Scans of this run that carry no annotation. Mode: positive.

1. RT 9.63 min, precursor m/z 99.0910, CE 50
mz,intensity
43.2193,80
45.7922,76
57.8785,74
66.5035,88
70.5189,70
94.3305,95
99.0919,100

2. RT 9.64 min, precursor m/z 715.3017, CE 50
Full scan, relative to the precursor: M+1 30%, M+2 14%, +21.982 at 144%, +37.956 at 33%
mz,intensity
88.0755,12
131.1173,21
132.1218,14
168.1028,12
239.1058,100
240.1086,59
241.1040,39

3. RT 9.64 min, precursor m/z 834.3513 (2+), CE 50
mz,intensity
158.7612,8
239.1069,100
594.1147,9
609.4708,9
1067.1740,9

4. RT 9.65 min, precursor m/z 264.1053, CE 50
mz,intensity
113.0757,28
244.9087,18
246.0947,100

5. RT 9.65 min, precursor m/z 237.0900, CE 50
mz,intensity
97.0758,46
111.9394,23
128.0945,100
237.0912,22

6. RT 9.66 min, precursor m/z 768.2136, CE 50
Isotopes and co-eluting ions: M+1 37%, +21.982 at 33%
mz,intensity
157.1339,25
173.1543,19
262.0070,47
292.0262,100
293.0254,42
530.1249,77
586.5538,20
746.7333,22

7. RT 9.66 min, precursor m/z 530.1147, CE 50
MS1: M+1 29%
mz,intensity
262.0071,36
263.0095,26
293.0254,100
425.8817,16

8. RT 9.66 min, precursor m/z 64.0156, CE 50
mz,intensity
51.7507,100

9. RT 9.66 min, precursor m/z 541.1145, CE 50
mz,intensity
128.0942,24
169.1883,9
303.0157,100
541.1108,12

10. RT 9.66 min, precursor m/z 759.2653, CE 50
mz,intensity
239.1061,7
261.0880,12
283.0698,100
531.6523,4

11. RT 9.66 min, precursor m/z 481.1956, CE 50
mz,intensity
57.9664,7
88.0759,13
131.1183,17
132.1209,11
239.1062,37
240.1086,18
241.1022,100
242.1069,9
243.1049,17
443.2812,8

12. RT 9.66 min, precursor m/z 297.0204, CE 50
mz,intensity
59.0603,100
68.9429,3
239.1059,18
278.9503,4
297.0223,20

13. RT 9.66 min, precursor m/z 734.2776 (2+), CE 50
mz,intensity
178.8439,16
239.1060,100
240.1114,26
277.0523,43
387.4451,18
451.3719,22
515.1561,49
516.1559,19
517.1480,24

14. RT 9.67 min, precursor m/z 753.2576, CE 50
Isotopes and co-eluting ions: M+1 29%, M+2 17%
mz,intensity
277.0612,100
295.0619,2
318.0794,3
515.1513,10

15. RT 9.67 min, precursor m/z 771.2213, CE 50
mz,intensity
264.9797,4
293.0090,4
295.0254,100
336.0513,6
533.1237,23

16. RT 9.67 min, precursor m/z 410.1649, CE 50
mz,intensity
77.0272,21
172.0683,11
239.1056,100

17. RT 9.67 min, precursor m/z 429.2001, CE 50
mz,intensity
62.0602,32
147.9748,27
191.1040,35
212.8798,26
239.1072,100
262.9577,26

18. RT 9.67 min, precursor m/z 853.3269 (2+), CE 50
mz,intensity
191.6248,8
219.5854,8
228.4150,9
239.1064,100
240.1090,21
241.1038,16
256.0342,8
277.0613,44
279.0605,10
515.1515,12
616.1755,14

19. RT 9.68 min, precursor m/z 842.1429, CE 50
mz,intensity
94.3593,89
97.6974,100
229.7559,91
295.5013,92
418.3739,76

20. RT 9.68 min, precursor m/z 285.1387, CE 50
mz,intensity
64.1685,17
92.3772,22
121.8697,17
240.1097,100
241.1023,85

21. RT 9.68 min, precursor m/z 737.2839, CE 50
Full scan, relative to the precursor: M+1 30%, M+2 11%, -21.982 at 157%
mz,intensity
157.1333,4
261.0878,100

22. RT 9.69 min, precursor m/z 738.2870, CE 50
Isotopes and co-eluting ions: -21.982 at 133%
mz,intensity
157.1336,5
261.0878,100
262.0907,43

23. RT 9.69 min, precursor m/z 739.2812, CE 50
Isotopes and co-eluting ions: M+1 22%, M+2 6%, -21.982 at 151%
mz,intensity
157.1337,5
261.0878,100
262.0908,16
263.0846,36

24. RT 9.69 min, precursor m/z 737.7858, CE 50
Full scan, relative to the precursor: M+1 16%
mz,intensity
157.1335,4
261.0877,100
262.0902,5

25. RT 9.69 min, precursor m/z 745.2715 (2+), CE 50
mz,intensity
196.9561,24
197.7546,21
220.5836,23
261.0880,100
277.0639,29

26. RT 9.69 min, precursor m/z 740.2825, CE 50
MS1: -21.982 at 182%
mz,intensity
117.8353,4
157.1335,6
158.1368,6
261.0877,100
262.0908,53
263.0844,51
264.0874,21

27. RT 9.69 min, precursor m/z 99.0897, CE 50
mz,intensity
69.4050,100

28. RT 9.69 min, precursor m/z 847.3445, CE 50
mz,intensity
109.1408,33
117.9882,44
235.0360,36
239.1066,100
261.0872,60
374.9697,48

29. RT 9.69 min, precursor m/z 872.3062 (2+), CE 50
mz,intensity
277.0618,100
316.8588,11
438.6168,12
656.9616,12
740.7266,12
776.2219,12
849.9700,15
1317.2980,12
1429.0580,11
1462.4515,13
1543.1765,13

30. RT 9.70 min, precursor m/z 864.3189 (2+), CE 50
mz,intensity
181.7928,6
223.6471,6
228.4185,7
261.0883,100
262.3398,7
277.0624,56
331.8091,6
381.3950,7
499.1852,11

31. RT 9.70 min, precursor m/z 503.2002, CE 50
mz,intensity
61.0798,4
112.0999,5
114.0718,7
239.1066,26
247.0917,100
247.1216,7
263.0853,9
265.1022,12
349.9505,4

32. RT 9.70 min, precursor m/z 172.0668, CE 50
mz,intensity
60.0566,57
77.0274,100
78.0367,19
126.1009,19

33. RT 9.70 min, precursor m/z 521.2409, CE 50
mz,intensity
97.2962,16
110.4513,13
283.0688,100

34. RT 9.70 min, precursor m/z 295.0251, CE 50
mz,intensity
73.7978,8
261.6491,8
295.0257,100

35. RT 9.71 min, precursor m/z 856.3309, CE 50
mz,intensity
220.8944,27
239.1057,34
261.0876,100
291.2832,30
439.7514,30
658.3417,28
689.9681,29

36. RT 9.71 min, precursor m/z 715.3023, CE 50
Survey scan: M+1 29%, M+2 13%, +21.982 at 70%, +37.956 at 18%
mz,intensity
88.0756,5
131.1178,10
152.0374,3
239.1058,100

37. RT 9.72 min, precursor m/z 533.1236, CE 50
mz,intensity
235.9661,2
265.9770,4
294.0084,4
295.0254,8
296.0236,100
337.0497,7

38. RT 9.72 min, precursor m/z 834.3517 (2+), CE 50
mz,intensity
239.1062,100
1123.2137,6
1278.9031,7
1286.8257,7

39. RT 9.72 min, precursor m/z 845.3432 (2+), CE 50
mz,intensity
168.2832,10
239.1057,100
250.9787,12
261.0883,79
333.5662,11
499.1857,19
1412.1919,14

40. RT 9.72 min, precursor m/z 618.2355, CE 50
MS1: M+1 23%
mz,intensity
65.5672,47
82.0433,43
112.2065,43
137.7763,37
166.5187,43
185.7332,44
261.0889,100

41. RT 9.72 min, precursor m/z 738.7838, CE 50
mz,intensity
157.1334,5
261.0877,100
262.0906,34
263.0843,13

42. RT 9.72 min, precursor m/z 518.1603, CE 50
mz,intensity
95.0953,45
133.9265,51
279.0594,100
280.0623,71
285.0295,56

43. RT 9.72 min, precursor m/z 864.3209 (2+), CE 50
mz,intensity
158.4821,10
235.9176,11
261.0875,100
262.0884,25
277.0609,37
279.0604,15

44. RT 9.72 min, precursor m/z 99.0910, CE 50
mz,intensity
42.2678,98
48.3651,90
67.9359,86
69.5634,100
89.5432,91

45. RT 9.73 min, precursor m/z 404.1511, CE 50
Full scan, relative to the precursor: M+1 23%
mz,intensity
61.0244,13
67.0810,13
104.9862,12
239.1058,100
373.1385,17

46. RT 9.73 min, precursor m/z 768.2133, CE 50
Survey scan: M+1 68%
mz,intensity
97.1038,17
157.1345,18
262.0071,22
292.0281,100
293.0255,21
448.1443,22
484.0015,17
530.1284,53

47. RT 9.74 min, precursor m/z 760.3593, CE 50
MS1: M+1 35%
mz,intensity
239.1066,45
261.0876,16
283.0691,100
284.0727,64

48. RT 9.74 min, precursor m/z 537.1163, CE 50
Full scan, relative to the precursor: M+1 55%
mz,intensity
244.9084,4
268.9749,5
296.0266,7
297.0240,39
298.0204,20
299.0173,100
340.0473,5
537.1177,11

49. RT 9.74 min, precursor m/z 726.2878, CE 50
mz,intensity
120.3390,91
245.5155,95
261.0740,100
283.1873,96
312.5399,87

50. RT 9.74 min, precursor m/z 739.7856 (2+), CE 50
mz,intensity
157.1330,5
261.0610,2
261.0879,100
262.0910,23
263.0848,40
264.0893,3

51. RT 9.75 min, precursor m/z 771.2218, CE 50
mz,intensity
294.0094,4
295.0254,19
296.0237,100
337.0503,6
533.1241,2
534.1224,28

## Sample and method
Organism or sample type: Homo sapiens (uninfected)
MS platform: Thermo Orbitrap Exploris 240
This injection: treatment: vehicle (DMSO); material: red blood cells; health: uninfected; time: 8 h; chromatography: HILIC; Atlantis Premier BEH Z-HILIC (100 x 2.1mm, 1.7um)
Study: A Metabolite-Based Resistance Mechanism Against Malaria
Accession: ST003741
